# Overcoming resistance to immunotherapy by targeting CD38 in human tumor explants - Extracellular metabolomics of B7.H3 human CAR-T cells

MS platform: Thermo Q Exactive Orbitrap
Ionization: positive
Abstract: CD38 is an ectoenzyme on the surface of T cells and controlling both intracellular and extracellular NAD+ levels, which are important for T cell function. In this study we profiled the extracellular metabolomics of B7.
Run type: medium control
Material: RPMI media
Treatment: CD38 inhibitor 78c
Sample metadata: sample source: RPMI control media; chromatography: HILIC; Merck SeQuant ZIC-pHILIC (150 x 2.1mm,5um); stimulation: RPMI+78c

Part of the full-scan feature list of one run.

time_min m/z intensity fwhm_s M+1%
11.35 234.077 9.9e5 33 -
11.35 229.119 9.3e5 5 -
11.35 289.139 8.9e5 7 -
11.35 278.087 8.7e5 5 -
11.35 227.103 8.6e5 5 -
11.35 215.103 8.3e5 5 -
11.35 170.093 8.1e5 8 -
11.35 232.082 7.9e5 6 -
11.35 159.077 7.9e5 5 -
11.35 278.124 7.6e5 6 -
11.35 203.103 7.6e5 7 -
11.35 113.071 7.1e5 5 -
11.35 233.113 6.9e5 5 -
11.35 294.155 6.8e5 7 -
11.35 202.180 6.3e5 140 -
11.35 290.124 6.1e5 9 -
11.35 213.087 5.9e5 8 -
11.35 122.071 5.8e5 5 -
11.35 296.098 5.8e5 5 -
11.35 176.103 5.8e5 12 -
11.35 140.082 5.6e5 7 -
11.35 194.103 5.4e5 9 -
11.35 154.098 5.2e5 6 -
11.35 174.088 5.2e5 8 -
11.35 303.082 4.8e5 5 -
11.35 126.066 4.7e5 9 -
11.35 137.071 4.7e5 5 -
11.35 203.143 4.5e5 9 -
11.35 201.087 4.0e5 5 -
11.35 321.093 4.0e5 14 -
11.39 299.037 5.9e5 12 -
11.41 258.061 6.9e5 9 -
11.41 417.064 4.2e5 10 -
11.45 427.096 1.3e6 12 14
11.45 221.150 5.7e5 12 -
11.45 236.124 5.7e5 19 -
11.47 434.107 6.8e5 12 -
11.47 329.047 3.9e5 12 -
11.49 247.056 4.9e5 10 -
11.49 452.082 4.8e5 12 -
11.51 104.107 3.5e6 5 -
11.51 132.077 1.6e6 5 -
11.51 295.114 1.0e6 5 -
11.57 145.061 9.2e5 18 -
11.57 381.065 5.4e5 12 -
11.57 240.146 4.6e5 33 -
11.59 295.094 1.8e6 13 16
11.59 464.130 9.9e5 12 20
11.65 276.155 5.4e5 11 -
11.67 130.098 2.1e6 62 5
11.72 192.051 5.9e5 11 -
11.72 273.145 4.9e5 26 17
11.72 293.102 4.3e5 15 -
11.76 173.104 9.1e5 13 6
11.80 291.155 6.4e5 27 -
11.82 364.099 1.5e6 13 15
11.82 331.148 4.9e5 25 16
11.82 582.274 3.4e5 63 -
11.86 201.984 8.7e5 13 -
11.88 369.054 4.1e5 11 -
11.88 238.038 4.1e5 11 -
11.92 347.072 1.5e6 12 15
11.94 147.113 8.2e5 20 6
11.94 309.130 4.6e5 5 -
11.96 619.167 2.3e6 12 20
11.96 307.077 1.0e6 11 13
11.98 164.067 2.1e6 41 5
11.98 124.041 4.6e5 47 -
11.98 82.014 3.6e5 35 14
12.00 195.025 1.8e6 9 11
12.00 141.051 7.2e5 28 10
12.00 236.052 3.6e5 9 -
12.08 309.129 4.3e5 5 -
12.12 142.939 1.0e6 21 -
12.14 657.236 7.0e5 50 32
12.16 201.040 7.3e5 13 -
12.20 133.028 4.7e5 9 -
12.20 137.983 4.6e5 13 -
12.20 202.997 3.9e5 15 13
12.20 248.022 3.5e5 7 -
12.22 292.103 6.0e5 37 12
12.22 244.024 4.0e5 14 17
12.26 274.092 1.2e6 32 11
12.26 309.129 5.0e5 5 -
12.26 353.998 4.6e5 12 22
12.30 297.057 1.1e6 14 16
12.30 256.030 1.0e6 14 14
12.30 274.041 4.2e5 13 15
12.32 215.016 7.1e5 9 9
12.32 262.888 5.6e5 20 -
12.37 309.129 6.1e5 5 -
12.39 164.921 4.1e5 15 -
12.47 315.152 1.4e6 14 11
12.47 191.139 9.3e5 14 11
12.47 155.079 8.1e5 15 -
12.47 177.087 3.5e5 16 -
12.49 70.065 2.7e6 16 5
12.49 130.098 1.7e6 8 -
12.49 101.071 7.6e5 6 -
12.49 163.108 5.3e5 18 -
